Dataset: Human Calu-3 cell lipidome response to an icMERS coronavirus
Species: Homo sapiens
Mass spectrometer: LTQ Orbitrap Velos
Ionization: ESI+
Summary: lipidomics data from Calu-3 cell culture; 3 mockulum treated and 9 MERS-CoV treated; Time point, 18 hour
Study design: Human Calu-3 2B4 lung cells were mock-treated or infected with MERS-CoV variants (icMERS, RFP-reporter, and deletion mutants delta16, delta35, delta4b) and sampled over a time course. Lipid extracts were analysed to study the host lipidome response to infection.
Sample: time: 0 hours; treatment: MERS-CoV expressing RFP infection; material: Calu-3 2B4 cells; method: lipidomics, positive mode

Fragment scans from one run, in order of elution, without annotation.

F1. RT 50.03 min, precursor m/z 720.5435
MAJOR [10-100%]: 184.0733 185.0768 186.0776
MINOR [0-10%]: 124.9997

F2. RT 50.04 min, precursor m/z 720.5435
MAJOR [10-100%]: 183.9862 184.9764 185.9656
MINOR [0-10%]: 362.2215 702.6273

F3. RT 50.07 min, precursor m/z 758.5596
MAJOR [10-100%]: 184.0169 185.0005 281.0510 503.1715
MINOR [0-10%]: 186.0871 340.0750 429.1115 504.2089

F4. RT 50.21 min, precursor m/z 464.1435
MAJOR [10-100%]: 149.0452 341.0189 342.0182 343.0156 360.0287 361.0262 431.0856
MINOR [0-10%]: 103.9528 147.0658 151.0418 199.1431 225.7519 228.1073 313.3239 326.9869 327.2979 333.2126 364.8532 397.7915 413.3697 434.1423 435.9975

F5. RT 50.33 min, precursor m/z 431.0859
MAJOR [10-100%]: 340.9876 342.0373 342.9941 360.9996
MINOR [0-10%]: 343.9315

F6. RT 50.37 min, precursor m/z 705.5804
MAJOR [10-100%]: 184.0180 184.9872 687.6677
MINOR [0-10%]: 186.0020 686.6872

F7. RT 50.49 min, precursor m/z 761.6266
MAJOR [10-100%]: 184.0638 185.0163 283.1365 431.2057 504.5670 505.2155 523.4813 576.6423 633.4191 702.5958 703.6954 743.7055 744.6452
MINOR [0-10%]: 281.1066 342.1633 433.2319 503.1575 506.1626 602.7449 636.4734 700.5482 701.6235

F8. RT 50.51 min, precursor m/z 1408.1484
MAJOR [10-100%]: 703.6927 704.6099 705.5813 886.7117 887.6556 888.6229
MINOR [0-10%]: 718.6508

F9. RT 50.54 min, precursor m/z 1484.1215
MAJOR [10-100%]: 703.6045 704.5859 780.5629 781.5720 963.6005 964.6122
MINOR [0-10%]: 794.6508 795.5555

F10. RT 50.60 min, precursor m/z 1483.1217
MAJOR [10-100%]: 703.6460 780.5892 963.6522
MINOR [0-10%]: 794.6360

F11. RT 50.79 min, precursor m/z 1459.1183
MAJOR [10-100%]: 703.6414 756.6287 770.6492 939.6917

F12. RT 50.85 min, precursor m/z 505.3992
MAJOR [10-100%]: 270.2570 432.3421 487.4259 488.5192 497.3516
MINOR [0-10%]: 263.3275 281.0699 433.0463

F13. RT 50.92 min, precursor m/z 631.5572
MAJOR [10-100%]: 161.0834 163.1113 164.1082 189.2100 215.1537 267.2668 268.2526 271.2979 272.3242 289.2676 290.2562 328.3847 342.4132 345.3227 346.3300 347.3324 557.6902 575.7147
MINOR [0-10%]: 173.1243 203.2000 291.3147 613.7460

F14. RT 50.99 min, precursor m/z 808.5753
MAJOR [10-100%]: 184.0166 185.0113 255.2799 726.6047
MINOR [0-10%]: 186.0198 623.6194 650.5933 654.6360 749.6503 790.8236 791.6644

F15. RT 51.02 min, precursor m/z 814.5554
MAJOR [10-100%]: 627.5791 628.6093 629.5781
MINOR [0-10%]: 673.5863 716.5166 756.5598

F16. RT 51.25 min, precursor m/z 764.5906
MAJOR [10-100%]: 184.0735 185.0773 624.5064 667.4562
MINOR [0-10%]: 337.2743 338.2763

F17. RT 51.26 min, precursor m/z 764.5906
MAJOR [10-100%]: 624.5538 667.5113 706.6097 707.5745
MINOR [0-10%]: 184.0129 580.6080 623.5790

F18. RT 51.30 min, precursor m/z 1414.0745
MAJOR [10-100%]: 706.6697 707.5709 708.5240 720.6182 721.5977
MINOR [0-10%]: 889.6121 890.6339

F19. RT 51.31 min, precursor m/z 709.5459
MAJOR [10-100%]: 184.0734 185.0770 186.0777
MINOR [0-10%]: 187.0813

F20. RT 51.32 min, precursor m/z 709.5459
MAJOR [10-100%]: 184.0125 184.9941 185.9822

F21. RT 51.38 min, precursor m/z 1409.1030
MAJOR [10-100%]: 703.6033 704.6282 706.5963 707.6017 889.6179 890.6382
MINOR [0-10%]: 720.5786

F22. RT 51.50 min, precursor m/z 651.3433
MAJOR [10-100%]: 295.2708 322.0395 634.2647
MINOR [0-10%]: 277.2844 341.3891 632.5943

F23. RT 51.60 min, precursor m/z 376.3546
MAJOR [10-100%]: 278.2857 302.1873 376.3535
MINOR [0-10%]: 164.9406 211.7882 226.2246 261.9135 289.0287 327.0142

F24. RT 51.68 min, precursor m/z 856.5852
MAJOR [10-100%]: 183.9673 769.6015 797.6060
MINOR [0-10%]: 673.5554 741.5280 838.5729

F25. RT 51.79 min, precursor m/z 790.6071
MAJOR [10-100%]: 183.9892 605.6328 649.5438 732.6180
MINOR [0-10%]: 604.6096 692.6001 731.7292

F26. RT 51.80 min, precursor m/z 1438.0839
MAJOR [10-100%]: 706.6365 720.6615 732.6391 746.6572
MINOR [0-10%]: 889.6423 915.7041 1379.0653

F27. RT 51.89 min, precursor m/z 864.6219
MAJOR [10-100%]: 540.5307 679.6448 702.5840 806.6185
MINOR [0-10%]: 522.5803 653.6967

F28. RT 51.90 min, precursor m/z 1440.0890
MAJOR [10-100%]: 706.5847 707.5577 708.5487 720.5747 721.5762 732.6489 733.5841 734.5599 746.5881 747.5916
MINOR [0-10%]: 889.6279 890.6222 915.6316 916.6388 1379.9966

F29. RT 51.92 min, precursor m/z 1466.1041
MAJOR [10-100%]: 732.5928 733.5795 734.5726 747.6058
MINOR [0-10%]: 746.6096 748.5881 916.6516 1407.0709

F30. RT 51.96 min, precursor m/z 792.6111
MAJOR [10-100%]: 146.9817 184.0734 185.0768 587.5042 609.4860 733.4789
MINOR [0-10%]: 651.5231 694.4749
